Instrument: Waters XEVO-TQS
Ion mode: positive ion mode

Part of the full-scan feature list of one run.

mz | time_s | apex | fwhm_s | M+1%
394.306 | 1003 | 6.8e7 | 15 | -
393.921 | 1003 | 6.6e7 | 15 | -
394.242 | 1003 | 6.5e7 | 17 | -
394.178 | 1003 | 6.1e7 | 17 | -
392.833 | 1004 | 1.3e8 | 20 | -
393.665 | 1004 | 1.3e8 | 16 | -
393.729 | 1004 | 1.0e8 | 15 | -
393.857 | 1004 | 7.2e7 | 18 | -
393.985 | 1004 | 6.6e7 | 15 | -
394.370 | 1004 | 6.6e7 | 15 | -
394.434 | 1004 | 6.1e7 | 16 | -
365.300 | 1006 | 1.3e8 | 535 | -
364.788 | 1010 | 1.3e8 | 535 | -
364.724 | 1012 | 1.3e8 | 534 | -
365.364 | 1012 | 1.3e8 | 534 | -
441.302 | 1014 | 8.0e7 | 161 | -
441.366 | 1014 | 7.9e7 | 160 | -
441.238 | 1014 | 7.8e7 | 162 | -
441.110 | 1014 | 7.7e7 | 162 | -
441.046 | 1014 | 7.2e7 | 162 | -
441.430 | 1014 | 7.2e7 | 161 | -
440.982 | 1014 | 6.9e7 | 162 | -
441.494 | 1014 | 6.8e7 | 162 | -
441.558 | 1014 | 6.4e7 | 169 | -
364.660 | 1023 | 1.3e8 | 528 | -
365.428 | 1023 | 1.3e8 | 528 | -
365.492 | 1029 | 1.3e8 | 386 | -
364.596 | 1033 | 1.3e8 | 351 | -
365.492 | 1036 | 1.3e8 | 386 | -
364.532 | 1037 | 1.1e8 | 51 | -
268.356 | 1037 | 7.9e7 | 21 | -
267.908 | 1037 | 6.8e7 | 21 | -
364.596 | 1038 | 1.3e8 | 351 | -
268.420 | 1038 | 8.1e7 | 20 | -
267.972 | 1038 | 7.7e7 | 21 | -
268.484 | 1038 | 7.7e7 | 21 | -
268.036 | 1038 | 7.3e7 | 21 | -
268.100 | 1039 | 7.4e7 | 22 | -
365.492 | 1040 | 1.3e8 | 386 | -
268.292 | 1040 | 8.2e7 | 21 | -
268.548 | 1040 | 6.3e7 | 21 | -
365.621 | 1042 | 1.2e8 | 58 | -
365.685 | 1042 | 7.8e7 | 95 | -
366.197 | 1042 | 6.3e7 | 56 | -
364.596 | 1043 | 1.3e8 | 351 | -
679.279 | 1043 | 7.6e7 | 508 | -
366.133 | 1043 | 6.3e7 | 81 | -
365.557 | 1044 | 1.3e8 | 91 | -
268.228 | 1044 | 8.1e7 | 20 | -
679.343 | 1044 | 8.1e7 | 498 | -
268.164 | 1044 | 7.7e7 | 22 | -
679.535 | 1044 | 7.3e7 | 499 | -
679.471 | 1044 | 7.3e7 | 505 | -
365.749 | 1044 | 6.9e7 | 50 | -
440.918 | 1044 | 6.8e7 | 164 | -
679.151 | 1044 | 6.7e7 | 506 | -
679.599 | 1044 | 6.6e7 | 505 | -
365.877 | 1044 | 6.3e7 | 52 | -
679.407 | 1045 | 7.2e7 | 511 | -
317.021 | 1045 | 6.4e7 | 24 | -
267.844 | 1045 | 6.4e7 | 21 | -
679.087 | 1045 | 6.3e7 | 506 | -
317.341 | 1045 | 6.3e7 | 25 | -
679.215 | 1046 | 7.5e7 | 505 | -
364.596 | 1048 | 1.3e8 | 351 | -
317.085 | 1048 | 6.8e7 | 25 | -
317.213 | 1048 | 6.8e7 | 23 | -
317.149 | 1048 | 6.7e7 | 24 | -
317.405 | 1048 | 6.4e7 | 23 | -
316.893 | 1050 | 6.2e7 | 25 | -
317.277 | 1051 | 6.5e7 | 25 | -
366.261 | 1051 | 6.0e7 | 52 | -
365.813 | 1051 | 6.0e7 | 73 | -
366.005 | 1052 | 6.4e7 | 57 | -
365.492 | 1053 | 1.3e8 | 386 | -
164.169 | 1078 | 1.0e8 | 26 | -
164.041 | 1078 | 9.7e7 | 27 | -
164.105 | 1078 | 9.7e7 | 30 | -
164.233 | 1078 | 8.8e7 | 30 | -
164.297 | 1078 | 8.8e7 | 31 | -
163.977 | 1078 | 8.4e7 | 32 | -
163.913 | 1078 | 8.2e7 | 32 | -
164.361 | 1078 | 8.2e7 | 30 | -
163.785 | 1078 | 8.2e7 | 31 | -
163.721 | 1078 | 7.1e7 | 34 | -
163.849 | 1079 | 8.0e7 | 32 | -
164.425 | 1079 | 6.9e7 | 30 | -
163.657 | 1079 | 6.5e7 | 31 | -
104.995 | 1096 | 8.8e7 | 14 | -
104.867 | 1096 | 8.0e7 | 14 | -
105.059 | 1096 | 7.9e7 | 16 | -
105.123 | 1096 | 7.6e7 | 15 | -
104.931 | 1096 | 7.6e7 | 15 | -
105.187 | 1096 | 7.3e7 | 14 | -
104.739 | 1096 | 7.2e7 | 14 | -
105.251 | 1096 | 6.3e7 | 15 | -
104.675 | 1096 | 6.1e7 | 15 | -
268.805 | 1096 | 6.1e7 | 12 | -
104.803 | 1097 | 7.3e7 | 15 | -
269.125 | 1097 | 6.3e7 | 12 | -
